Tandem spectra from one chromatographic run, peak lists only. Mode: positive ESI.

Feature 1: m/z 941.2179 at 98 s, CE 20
[
634.1545 [21]
633.1577 [68]
429.1179 [19]
428.1179 [79]
411.0898 [24]
223.0752 [100]
206.0483 [34]
]

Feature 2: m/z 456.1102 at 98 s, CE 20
[
251.0699 [81]
234.0437 [100]
]

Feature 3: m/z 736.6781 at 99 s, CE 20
[
223.0743 [100]
]

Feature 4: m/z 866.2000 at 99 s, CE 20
[
661.1538 [40]
456.1097 [80]
428.1174 [72]
251.0703 [99]
223.0739 [100]
]

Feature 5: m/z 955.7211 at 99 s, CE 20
[
661.1516 [44]
633.1576 [48]
428.1172 [89]
223.0752 [100]
206.0496 [61]
]

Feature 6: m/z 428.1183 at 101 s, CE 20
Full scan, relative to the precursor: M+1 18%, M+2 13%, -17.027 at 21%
[
225.0709 [3]
224.0767 [6]
223.0750 [52]
208.0448 [4]
207.0518 [9]
206.0482 [100]
]

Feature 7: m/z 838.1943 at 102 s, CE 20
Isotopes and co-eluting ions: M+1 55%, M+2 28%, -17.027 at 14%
[
635.1568 [3]
634.1639 [4]
633.1569 [16]
616.1300 [4]
430.1145 [9]
429.1206 [18]
428.1172 [90]
413.0877 [3]
412.0932 [4]
411.0907 [17]
225.0717 [4]
224.0780 [9]
223.0752 [100]
206.0489 [19]
]

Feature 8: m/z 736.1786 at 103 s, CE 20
[
428.1174 [84]
223.0755 [81]
206.0479 [100]
]

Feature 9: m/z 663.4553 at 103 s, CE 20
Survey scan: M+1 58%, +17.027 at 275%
[
663.4630 [63]
607.3935 [39]
251.0698 [91]
234.0435 [57]
223.0749 [100]
206.0480 [60]
]

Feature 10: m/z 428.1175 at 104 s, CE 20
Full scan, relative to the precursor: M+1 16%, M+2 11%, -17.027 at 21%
[
225.0691 [3]
224.0782 [5]
223.0750 [52]
208.0450 [5]
207.0513 [7]
206.0486 [100]
]

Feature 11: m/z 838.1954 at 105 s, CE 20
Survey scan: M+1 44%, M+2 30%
[
634.1652 [3]
633.1606 [12]
430.1159 [8]
429.1196 [16]
428.1170 [88]
412.0944 [3]
411.0904 [22]
225.0720 [6]
224.0753 [9]
223.0744 [100]
206.0480 [17]
]

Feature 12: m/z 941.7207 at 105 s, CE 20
[
633.1576 [45]
428.1180 [94]
411.0920 [19]
223.0748 [100]
206.0482 [23]
]

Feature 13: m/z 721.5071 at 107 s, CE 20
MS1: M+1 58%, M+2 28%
[
721.5056 [37]
685.4173 [8]
664.4578 [44]
663.4521 [100]
607.3947 [9]
]

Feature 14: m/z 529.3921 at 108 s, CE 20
[
521.3669 [31]
520.8712 [38]
514.3500 [37]
513.3380 [100]
145.1216 [31]
133.0851 [38]
103.0758 [44]
101.0967 [46]
89.0600 [51]
]

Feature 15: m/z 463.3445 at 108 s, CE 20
[
454.8340 [56]
101.0961 [80]
89.0601 [100]
]

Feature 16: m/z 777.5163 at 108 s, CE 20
[
777.5249 [61]
759.4900 [19]
742.4870 [37]
741.4816 [75]
675.4772 [22]
485.3134 [36]
445.1196 [34]
429.0909 [25]
373.0977 [23]
372.1041 [29]
371.1018 [100]
355.0695 [24]
315.2165 [29]
297.0803 [18]
223.0642 [25]
145.1231 [25]
114.0666 [40]
]

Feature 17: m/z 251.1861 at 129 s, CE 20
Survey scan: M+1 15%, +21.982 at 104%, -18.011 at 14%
[
167.0464 [100]
117.0916 [74]
115.0761 [29]
103.0759 [35]
101.0607 [77]
99.0818 [30]
98.9846 [49]
89.0599 [35]
87.0448 [28]
69.0703 [31]
]

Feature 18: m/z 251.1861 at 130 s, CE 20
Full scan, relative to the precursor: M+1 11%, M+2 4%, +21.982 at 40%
[
167.0473 [100]
117.0918 [85]
115.0754 [43]
103.0756 [65]
101.0602 [92]
98.9844 [84]
89.0607 [49]
87.0441 [51]
69.0702 [61]
]

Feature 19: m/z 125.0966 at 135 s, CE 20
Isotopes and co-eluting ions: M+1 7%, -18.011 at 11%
[
81.0703 [100]
]

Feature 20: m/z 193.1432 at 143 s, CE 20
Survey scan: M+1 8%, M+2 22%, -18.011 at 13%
[
101.0601 [100]
]

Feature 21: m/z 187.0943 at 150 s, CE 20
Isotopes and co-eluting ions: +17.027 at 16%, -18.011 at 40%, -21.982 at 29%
[
123.0815 [49]
109.1011 [44]
95.0870 [100]
81.0696 [55]
]

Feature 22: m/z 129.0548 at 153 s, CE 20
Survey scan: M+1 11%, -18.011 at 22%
[
86.0970 [100]
]

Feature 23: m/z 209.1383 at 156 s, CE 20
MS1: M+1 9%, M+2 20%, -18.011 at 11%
[
133.0842 [23]
117.0919 [18]
89.0605 [100]
70.0660 [18]
]

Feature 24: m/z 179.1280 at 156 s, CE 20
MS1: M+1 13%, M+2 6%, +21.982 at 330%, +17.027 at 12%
[
177.0911 [100]
]

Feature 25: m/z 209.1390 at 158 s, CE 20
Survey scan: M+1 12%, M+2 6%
[
133.0856 [18]
89.0603 [100]
70.0660 [19]
]

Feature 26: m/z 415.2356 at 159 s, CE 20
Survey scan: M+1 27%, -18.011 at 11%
[
399.2593 [57]
397.2423 [86]
397.2263 [57]
257.1753 [54]
229.1431 [83]
133.0872 [53]
119.0880 [40]
117.0549 [63]
103.0763 [37]
103.0394 [98]
89.0604 [100]
87.0448 [26]
]

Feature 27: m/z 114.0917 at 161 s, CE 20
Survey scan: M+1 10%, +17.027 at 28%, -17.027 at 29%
[
114.0915 [100]
70.0656 [29]
]

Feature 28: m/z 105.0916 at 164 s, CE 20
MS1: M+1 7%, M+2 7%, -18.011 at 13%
[
105.0700 [100]
]

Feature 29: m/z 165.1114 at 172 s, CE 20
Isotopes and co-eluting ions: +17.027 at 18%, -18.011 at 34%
[
123.0802 [100]
]

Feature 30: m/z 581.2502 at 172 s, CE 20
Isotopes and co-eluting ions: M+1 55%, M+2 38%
[
581.2415 [27]
300.1422 [8]
299.1393 [100]
296.1106 [3]
295.1070 [11]
291.1810 [3]
286.1310 [18]
284.1120 [3]
283.1080 [14]
273.1683 [3]
255.1587 [3]
89.0594 [3]
]

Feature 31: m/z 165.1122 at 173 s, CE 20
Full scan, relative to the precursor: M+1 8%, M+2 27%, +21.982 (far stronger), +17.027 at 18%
[
95.0867 [70]
79.0546 [100]
]

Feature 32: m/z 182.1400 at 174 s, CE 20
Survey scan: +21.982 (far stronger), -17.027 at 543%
[
123.0811 [23]
103.0757 [25]
95.0858 [21]
89.0599 [100]
]

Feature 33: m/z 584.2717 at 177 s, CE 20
[
584.2631 [30]
582.2470 [7]
581.2393 [2]
300.1424 [21]
299.1393 [100]
291.1805 [7]
287.1360 [2]
286.1320 [10]
283.1072 [2]
277.1659 [3]
273.1709 [3]
]

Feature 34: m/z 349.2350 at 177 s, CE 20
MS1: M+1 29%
[
347.1250 [100]
]

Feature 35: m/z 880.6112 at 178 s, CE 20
[
880.6037 [3]
865.5796 [2]
864.5621 [8]
863.5633 [13]
862.5524 [2]
861.5583 [4]
606.5532 [8]
605.5483 [20]
604.5394 [38]
603.5358 [100]
602.5228 [16]
601.5208 [35]
600.5078 [9]
599.5070 [2]
147.1006 [3]
133.0872 [4]
103.0772 [3]
89.0596 [5]
]

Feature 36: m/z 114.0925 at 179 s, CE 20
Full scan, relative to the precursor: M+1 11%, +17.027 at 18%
[
114.0920 [100]
69.0696 [9]
]

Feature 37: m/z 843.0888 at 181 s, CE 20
[
191.1284 [49]
147.1023 [52]
133.0867 [55]
117.0915 [27]
103.0759 [65]
89.0605 [100]
]

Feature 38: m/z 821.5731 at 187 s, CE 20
[
549.4899 [36]
191.1276 [25]
177.1130 [34]
147.1035 [25]
145.1230 [22]
133.0866 [49]
117.0909 [26]
103.0760 [51]
101.0978 [21]
89.0601 [100]
]

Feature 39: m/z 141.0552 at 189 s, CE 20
[
126.0916 [100]
95.0854 [30]
81.0702 [28]
69.0340 [28]
]

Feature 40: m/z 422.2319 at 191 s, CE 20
[
388.2084 [18]
387.2018 [100]
369.1919 [31]
257.1746 [54]
171.1381 [29]
171.1007 [13]
153.0923 [16]
]

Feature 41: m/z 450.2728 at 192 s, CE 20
[
416.2399 [13]
415.2352 [38]
397.2251 [29]
258.1797 [12]
257.1747 [45]
230.1478 [15]
229.1440 [100]
227.1286 [30]
187.0954 [13]
169.0869 [12]
]

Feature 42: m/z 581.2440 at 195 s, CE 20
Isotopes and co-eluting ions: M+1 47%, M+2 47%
[
581.2399 [32]
300.1445 [9]
299.1396 [100]
295.1082 [12]
286.1318 [18]
283.1077 [16]
253.0994 [5]
133.0862 [6]
]

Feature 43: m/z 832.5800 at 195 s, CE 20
[
832.5758 [28]
577.5253 [24]
576.5082 [44]
575.4992 [99]
191.1273 [39]
147.1023 [60]
133.0865 [81]
103.0753 [61]
101.0588 [35]
89.0605 [100]
87.0805 [27]
]

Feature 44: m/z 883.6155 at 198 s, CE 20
[
880.6013 [7]
865.5771 [7]
864.5677 [10]
863.5605 [15]
628.5358 [4]
627.5367 [13]
606.5538 [13]
605.5502 [39]
604.5389 [54]
603.5365 [100]
191.1283 [4]
147.1015 [5]
133.0858 [7]
103.0761 [4]
89.0593 [7]
87.0810 [4]
]

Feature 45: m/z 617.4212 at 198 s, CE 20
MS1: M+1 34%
[
133.0867 [73]
89.0605 [100]
]

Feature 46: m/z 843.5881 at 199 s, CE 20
[
191.1287 [31]
147.1016 [31]
133.0865 [88]
115.1133 [27]
103.0756 [50]
101.0601 [31]
89.0600 [100]
87.0798 [33]
]

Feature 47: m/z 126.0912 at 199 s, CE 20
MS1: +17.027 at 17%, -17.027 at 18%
[
126.0916 [100]
98.0610 [93]
]

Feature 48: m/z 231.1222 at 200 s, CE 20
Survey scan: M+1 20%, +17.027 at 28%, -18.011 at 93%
[
177.0906 [70]
149.0953 [55]
107.0864 [48]
93.0701 [69]
85.0285 [100]
]

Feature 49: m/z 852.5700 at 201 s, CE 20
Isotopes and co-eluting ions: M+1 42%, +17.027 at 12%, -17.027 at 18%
[
852.5645 [4]
850.0847 [3]
838.5623 [3]
837.5438 [7]
836.5391 [7]
835.5367 [12]
579.5270 [3]
578.5228 [17]
577.5198 [44]
576.5076 [33]
575.5052 [100]
573.4896 [3]
191.1277 [3]
147.1018 [7]
133.0862 [5]
117.0909 [3]
103.0759 [5]
89.0602 [8]
]

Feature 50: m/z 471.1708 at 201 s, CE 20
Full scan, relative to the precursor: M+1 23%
[
471.1776 [100]
429.1684 [23]
371.1623 [22]
325.1166 [46]
]

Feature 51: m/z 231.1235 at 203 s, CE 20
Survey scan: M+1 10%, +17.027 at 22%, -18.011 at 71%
[
199.0960 [74]
177.0915 [100]
135.0806 [78]
111.0444 [88]
107.0862 [66]
85.0287 [69]
]

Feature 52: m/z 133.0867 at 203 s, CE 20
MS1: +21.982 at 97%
[
86.0965 [100]
]

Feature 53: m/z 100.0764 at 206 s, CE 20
[
100.0764 [100]
]

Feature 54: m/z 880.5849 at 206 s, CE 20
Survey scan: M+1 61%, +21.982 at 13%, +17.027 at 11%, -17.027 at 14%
[
878.5858 [2]
865.5749 [3]
864.5711 [5]
863.5648 [15]
862.5560 [2]
861.5467 [4]
606.5537 [6]
605.5496 [17]
604.5394 [40]
603.5361 [100]
602.5250 [11]
601.5202 [31]
600.5078 [9]
133.0855 [4]
103.0762 [2]
89.0612 [3]
87.0806 [2]
]

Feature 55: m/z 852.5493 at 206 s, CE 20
[
838.5489 [4]
837.5464 [6]
836.5439 [8]
835.5344 [17]
579.5316 [5]
578.5236 [19]
577.5184 [56]
576.5082 [49]
575.5046 [100]
573.4881 [3]
191.1279 [4]
159.1371 [4]
147.1019 [4]
133.0859 [10]
117.0917 [3]
103.0758 [5]
101.0599 [4]
89.0599 [11]
]

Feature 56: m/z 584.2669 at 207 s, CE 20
[
584.2635 [36]
582.2459 [8]
300.1428 [22]
299.1400 [100]
296.1115 [3]
286.1321 [9]
]

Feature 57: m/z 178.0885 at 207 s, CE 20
[
114.0927 [100]
]

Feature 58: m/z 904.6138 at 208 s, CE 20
[
889.5760 [5]
888.5698 [8]
887.5647 [15]
885.5524 [2]
631.5616 [2]
630.5551 [10]
629.5476 [28]
628.5400 [41]
627.5338 [100]
626.5206 [5]
625.5198 [12]
133.0865 [3]
103.0757 [4]
89.0601 [3]
87.0810 [3]
]

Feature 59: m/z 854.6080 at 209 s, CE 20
[
838.5564 [5]
837.5460 [10]
836.5368 [8]
835.5331 [14]
579.5244 [5]
578.5234 [31]
577.5187 [72]
576.5068 [57]
575.5038 [100]
191.1260 [4]
177.1124 [4]
147.1016 [7]
133.0856 [11]
103.0762 [6]
101.0606 [4]
89.0604 [13]
]

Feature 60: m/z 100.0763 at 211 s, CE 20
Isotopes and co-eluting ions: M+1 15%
[
100.0759 [100]
]

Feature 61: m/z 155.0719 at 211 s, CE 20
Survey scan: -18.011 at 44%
[
128.0714 [55]
111.0451 [77]
109.0765 [100]
100.0758 [63]
81.0700 [52]
]

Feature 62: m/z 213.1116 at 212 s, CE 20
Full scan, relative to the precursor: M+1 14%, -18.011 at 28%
[
177.0911 [100]
]

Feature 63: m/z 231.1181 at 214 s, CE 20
[
199.0976 [98]
195.1021 [38]
181.0858 [36]
177.0915 [79]
159.0798 [37]
153.0907 [44]
149.0975 [39]
137.0602 [63]
135.0809 [61]
117.0709 [56]
109.0656 [52]
107.0867 [65]
93.0709 [100]
91.0555 [50]
85.0282 [36]
81.0701 [34]
]

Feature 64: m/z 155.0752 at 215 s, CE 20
[
128.0709 [67]
111.0449 [34]
109.0769 [100]
100.0758 [32]
82.0650 [32]
81.0702 [27]
]

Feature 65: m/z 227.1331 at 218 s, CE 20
[
151.0744 [26]
141.0912 [28]
123.0807 [73]
95.0859 [100]
81.0701 [41]
67.0546 [25]
]

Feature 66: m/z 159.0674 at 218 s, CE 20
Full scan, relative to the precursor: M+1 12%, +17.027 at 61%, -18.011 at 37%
[
100.0769 [100]
71.0495 [66]
]

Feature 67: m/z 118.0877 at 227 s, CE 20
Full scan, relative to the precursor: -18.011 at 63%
[
72.0808 [100]
]

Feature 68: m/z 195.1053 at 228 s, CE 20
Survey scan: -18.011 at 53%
[
137.0598 [100]
]

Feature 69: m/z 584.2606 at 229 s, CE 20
[
584.2642 [54]
582.2458 [9]
581.2423 [3]
301.1435 [3]
300.1430 [19]
299.1396 [100]
295.1105 [3]
287.1364 [4]
286.1318 [17]
]

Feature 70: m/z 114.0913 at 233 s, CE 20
[
70.0656 [100]
]

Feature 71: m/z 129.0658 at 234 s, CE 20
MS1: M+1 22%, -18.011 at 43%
[
72.0817 [100]
]

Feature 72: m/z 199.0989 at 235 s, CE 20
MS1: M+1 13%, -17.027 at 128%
[
181.0727 [100]
135.0808 [69]
124.0517 [71]
93.0710 [60]
91.0543 [61]
]

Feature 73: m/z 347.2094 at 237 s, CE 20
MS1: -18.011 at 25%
[
161.0583 [42]
159.1010 [45]
141.0913 [100]
127.0752 [42]
123.0805 [69]
]

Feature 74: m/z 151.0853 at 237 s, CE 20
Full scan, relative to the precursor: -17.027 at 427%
[
123.0818 [100]
]

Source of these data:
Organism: Homo sapiens
MS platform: Bruker Impact II QqTOF
Method: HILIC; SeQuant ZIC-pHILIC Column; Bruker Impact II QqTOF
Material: serum
Clinical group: decompensated NAFLD-related cirrhosis
Sample: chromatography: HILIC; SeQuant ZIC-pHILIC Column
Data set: Cirrhosis-related metabolomics study
